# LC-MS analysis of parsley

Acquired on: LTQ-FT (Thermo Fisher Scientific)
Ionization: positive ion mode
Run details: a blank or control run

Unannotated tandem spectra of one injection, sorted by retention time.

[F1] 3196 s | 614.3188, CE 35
data = [(596.116,999),(597.275,504),(567.725,397),(593.963,224),(465.838,102),(264.025,93),(587.575,92),(509.383,90),(590.591,90),(598.128,86),(574.272,85),(265.166,73),(572.929,72),(451.427,68)]

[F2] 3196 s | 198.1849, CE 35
data = [(97.035,999),(83.036,833),(180.153,614),(120.963,603),(81.001,557),(95.042,481),(107.052,448),(92.997,415),(111.076,394),(157.050,367),(114.040,330),(128.122,326),(68.956,321),(100.029,259)]

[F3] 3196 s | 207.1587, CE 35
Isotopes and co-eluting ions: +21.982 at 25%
data = [(150.992,999),(133.051,536),(145.111,281),(88.980,231),(189.176,62)]

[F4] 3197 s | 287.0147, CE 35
data = [(268.294,999),(269.269,669),(246.017,575),(171.029,116),(255.217,91),(258.309,82),(169.019,64),(240.983,60),(169.854,53),(225.147,51),(243.989,49),(243.140,47)]

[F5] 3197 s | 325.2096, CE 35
data = [(269.180,999),(268.189,719),(307.183,141),(213.174,42)]

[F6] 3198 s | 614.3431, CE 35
data = [(567.616,999),(587.138,697),(596.272,612),(602.380,309),(568.525,246),(482.370,197),(597.062,183),(509.341,181),(543.363,150),(416.208,142),(478.961,139),(573.020,138),(590.822,137),(444.006,113)]

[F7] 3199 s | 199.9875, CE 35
data = [(158.849,999)]

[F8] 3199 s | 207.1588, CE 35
data = [(151.078,999),(133.071,519),(145.047,402),(88.967,253),(189.115,107),(166.055,42)]

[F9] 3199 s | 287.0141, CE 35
data = [(268.269,999),(269.222,715),(246.066,680),(171.174,125),(258.293,79),(255.177,71),(241.046,66),(225.028,42),(154.116,40)]

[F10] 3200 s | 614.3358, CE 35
data = [(596.101,999),(597.311,984),(419.973,367),(578.039,270),(446.868,233),(509.229,194),(313.365,176),(575.357,162),(593.483,154),(591.322,149),(554.788,139),(208.105,137),(374.077,134),(308.223,132)]

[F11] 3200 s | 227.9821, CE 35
data = [(186.993,999),(210.193,65),(209.116,42)]

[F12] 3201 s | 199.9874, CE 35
data = [(158.939,999)]

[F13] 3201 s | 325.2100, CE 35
data = [(269.196,999),(268.183,913),(307.307,100)]

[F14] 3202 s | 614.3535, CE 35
data = [(596.244,999),(597.215,985),(578.037,673),(307.254,508),(579.175,420),(595.512,397),(460.953,381),(568.164,378),(375.248,334),(466.226,334),(490.175,314),(572.765,307),(597.908,294),(347.155,264)]

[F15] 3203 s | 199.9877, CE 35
data = [(158.856,999)]

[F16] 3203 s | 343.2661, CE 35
data = [(325.360,999),(307.196,57)]

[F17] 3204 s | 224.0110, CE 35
data = [(182.957,999),(207.053,330),(208.090,166),(153.068,127),(206.153,108),(200.806,92),(205.114,72),(209.094,49),(152.028,47),(178.060,43)]

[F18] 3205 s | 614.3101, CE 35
data = [(596.393,999),(602.032,403),(595.406,339),(460.396,279),(567.954,237),(572.760,201),(255.169,156),(464.086,150),(575.973,138),(521.316,137),(525.562,128),(508.935,126),(557.206,124),(571.465,124)]

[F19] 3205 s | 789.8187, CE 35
data = [(676.217,999),(772.362,964),(633.043,678),(771.268,614),(752.976,590),(634.826,585),(522.486,448),(779.812,366),(725.933,335),(763.583,320),(743.031,310),(783.625,228),(674.986,206),(701.603,120)]

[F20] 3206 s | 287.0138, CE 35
data = [(268.273,999),(245.900,791),(269.202,614),(171.215,70),(258.272,64),(215.183,58),(255.201,55),(135.010,54),(154.014,51),(169.116,50),(241.173,49),(259.302,48),(251.309,47)]

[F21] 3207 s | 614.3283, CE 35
data = [(596.077,999),(597.172,319),(567.748,138),(415.207,106),(605.061,89),(521.173,89),(578.758,84),(535.970,83),(599.459,79),(350.795,67),(568.495,64),(577.788,59),(481.807,55),(384.077,48)]

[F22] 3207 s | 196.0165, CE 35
data = [(154.899,999),(137.994,995),(139.085,147),(178.148,132),(177.132,91),(152.092,89),(123.972,69),(172.876,56),(167.043,42)]

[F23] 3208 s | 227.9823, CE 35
data = [(186.951,999),(210.229,72)]

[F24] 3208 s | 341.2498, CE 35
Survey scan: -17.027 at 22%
data = [(322.839,999),(247.269,172),(297.271,166),(135.157,159),(313.301,142),(305.307,127),(115.930,90),(149.176,83),(283.304,75),(281.215,70),(205.205,67),(121.027,65),(171.082,62),(147.040,57)]

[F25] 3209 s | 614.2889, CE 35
data = [(596.164,999),(597.358,395),(578.804,181),(599.862,158),(575.886,152),(571.896,120),(591.490,114),(595.180,111),(577.870,111),(176.908,103),(253.181,94),(559.847,89),(425.342,75),(514.382,70)]

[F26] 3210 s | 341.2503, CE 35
data = [(323.292,999),(247.116,68),(296.328,45)]

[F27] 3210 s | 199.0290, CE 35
data = [(157.953,999),(97.027,248),(83.092,186),(94.987,164),(81.044,147),(107.090,139),(121.094,130),(69.049,126),(181.153,107),(111.079,105),(128.059,87),(114.111,73),(92.954,72),(100.085,65)]

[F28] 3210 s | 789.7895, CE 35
data = [(771.429,999),(460.026,614),(734.279,562),(743.953,518),(731.789,482),(772.394,387),(546.345,366),(728.122,290),(729.656,221),(717.506,152),(295.369,150),(642.795,150),(709.150,112),(744.723,111)]

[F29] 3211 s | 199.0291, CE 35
data = [(157.971,999),(82.977,317),(96.992,267),(106.980,179),(80.973,144),(95.013,138),(68.926,136),(121.104,135),(111.086,131),(93.042,121),(181.173,86),(128.090,84),(100.074,81),(114.079,81)]

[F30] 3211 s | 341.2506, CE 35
data = [(323.373,999),(312.365,145),(247.271,59)]

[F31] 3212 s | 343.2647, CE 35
data = [(325.302,999),(314.386,637),(307.319,53),(302.072,41)]

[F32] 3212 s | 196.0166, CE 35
data = [(154.881,999),(137.989,859),(139.120,210),(184.147,104),(178.116,100),(151.880,97),(177.118,95),(153.135,61),(151.104,42)]

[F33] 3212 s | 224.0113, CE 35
data = [(182.955,999),(207.063,313),(208.088,196),(206.136,108),(153.005,92),(152.094,59),(205.144,48),(200.950,48),(180.010,44)]

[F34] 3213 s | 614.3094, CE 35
data = [(596.446,999),(576.432,303),(381.073,294),(597.464,269),(595.703,256),(459.814,216),(579.253,204),(604.713,176),(572.824,169),(464.125,169),(379.269,136),(419.004,135),(411.284,130),(568.477,125)]

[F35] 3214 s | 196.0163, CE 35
data = [(138.047,999),(154.948,947),(178.103,152),(139.090,150),(177.079,140),(184.131,102),(95.051,55),(151.968,50),(110.136,47)]

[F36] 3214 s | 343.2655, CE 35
data = [(325.393,999),(314.355,562)]

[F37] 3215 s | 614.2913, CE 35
data = [(596.277,999),(597.097,402),(595.114,329),(558.213,196),(555.539,160),(573.187,142),(525.684,134),(466.347,131),(375.441,97),(278.229,96),(604.681,90),(374.420,82),(612.443,80),(567.035,77)]

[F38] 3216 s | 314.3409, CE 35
data = [(296.294,999),(286.316,388),(272.975,64)]

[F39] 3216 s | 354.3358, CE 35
data = [(336.272,999),(337.308,157),(313.006,61)]

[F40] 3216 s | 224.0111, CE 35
data = [(182.890,999),(207.032,293),(208.055,155),(205.235,112),(153.092,107),(200.843,81),(206.258,63),(165.094,58),(209.145,49)]

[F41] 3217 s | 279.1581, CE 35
data = [(204.928,999),(149.006,408),(261.323,406),(221.262,227),(235.048,180),(166.878,177),(201.054,148),(237.997,121),(94.998,93),(243.086,80),(251.125,76),(193.025,76),(253.025,68),(262.938,67)]

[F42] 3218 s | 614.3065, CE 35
data = [(595.537,999),(596.540,788),(597.413,669),(569.399,283),(244.839,247),(507.841,207),(551.375,204),(578.432,197),(313.960,193),(605.712,182),(586.797,180),(213.127,161),(604.608,152),(570.207,141)]

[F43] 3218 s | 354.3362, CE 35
data = [(336.252,999),(337.329,187),(317.984,65),(313.039,59),(310.377,41)]

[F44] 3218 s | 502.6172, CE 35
data = [(485.264,999),(484.399,353),(466.228,201),(461.377,180),(444.783,135),(403.132,93),(471.235,88),(316.294,79),(487.509,78),(392.031,72),(473.731,71),(456.250,68),(482.127,65),(269.830,63)]

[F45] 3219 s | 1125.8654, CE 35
data = [(989.839,999),(1080.489,934),(1089.506,690),(904.794,504),(1044.797,261),(638.430,155)]

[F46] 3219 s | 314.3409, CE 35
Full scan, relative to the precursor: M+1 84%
data = [(296.358,999),(273.162,62)]

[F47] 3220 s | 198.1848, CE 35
data = [(82.967,999),(96.988,782),(106.976,574),(81.052,447),(68.938,415),(121.091,391),(180.076,384),(94.960,383),(93.051,361),(111.021,361),(157.017,326),(128.134,308),(100.011,264),(114.086,204)]

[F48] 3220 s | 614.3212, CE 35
data = [(596.339,999),(597.338,888),(578.707,280),(586.757,258),(595.624,221),(576.428,178),(287.100,175),(463.027,146),(222.991,144),(573.014,140),(383.053,133),(574.627,131),(606.820,130),(375.171,112)]

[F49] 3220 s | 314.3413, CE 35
data = [(286.358,999),(272.970,163),(268.221,84),(297.362,70),(270.294,40)]

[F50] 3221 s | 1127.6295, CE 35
data = [(1067.794,999),(1084.058,972),(1092.075,932),(1090.164,501)]

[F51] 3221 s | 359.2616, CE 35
data = [(341.392,999),(323.255,123),(106.103,114),(318.060,58)]

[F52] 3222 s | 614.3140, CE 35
data = [(596.429,999),(567.940,491),(586.888,451),(595.508,330),(355.302,290),(597.414,247),(585.803,217),(376.152,213),(520.613,213),(501.281,184),(526.654,184),(331.244,184),(553.834,180),(564.324,180)]

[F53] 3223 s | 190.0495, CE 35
data = [(148.938,999),(172.064,358),(162.131,60),(141.892,41),(147.026,40)]

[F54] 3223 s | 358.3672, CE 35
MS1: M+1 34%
data = [(296.349,999),(106.091,671),(323.392,416),(297.329,237),(286.346,234),(317.938,209),(102.094,193),(165.125,142),(275.157,120),(331.411,111),(295.332,106),(316.776,92),(322.683,89),(253.133,87)]

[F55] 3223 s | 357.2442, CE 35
data = [(339.317,999),(338.400,738),(340.336,151),(316.010,120),(321.218,73),(328.384,66)]

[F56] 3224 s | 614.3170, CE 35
data = [(596.088,999),(597.227,334),(605.725,213),(573.018,151),(578.380,118),(568.588,98),(176.205,86),(251.926,80),(286.739,79),(273.304,70),(463.228,70),(575.965,67),(551.473,64),(427.723,57)]

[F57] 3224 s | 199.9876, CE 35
data = [(158.866,999)]

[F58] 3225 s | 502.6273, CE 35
data = [(485.281,999),(466.434,98),(483.825,93),(456.156,91),(464.902,63),(307.101,59),(440.514,52),(306.129,44),(420.653,43),(159.986,41),(445.982,41),(324.077,40)]

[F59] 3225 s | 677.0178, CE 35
data = [(658.983,999),(665.016,368),(623.210,285),(641.247,231),(660.510,228),(633.173,160),(633.822,158),(593.043,156),(632.486,156),(618.268,108),(290.071,107),(630.828,94),(529.560,60),(399.264,60)]

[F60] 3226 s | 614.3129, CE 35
data = [(596.385,999),(597.453,616),(595.421,608),(477.497,199),(221.128,195),(590.064,161),(568.090,159),(444.399,157),(550.812,128),(479.089,125),(287.282,123),(310.895,119),(517.145,119),(245.024,112)]
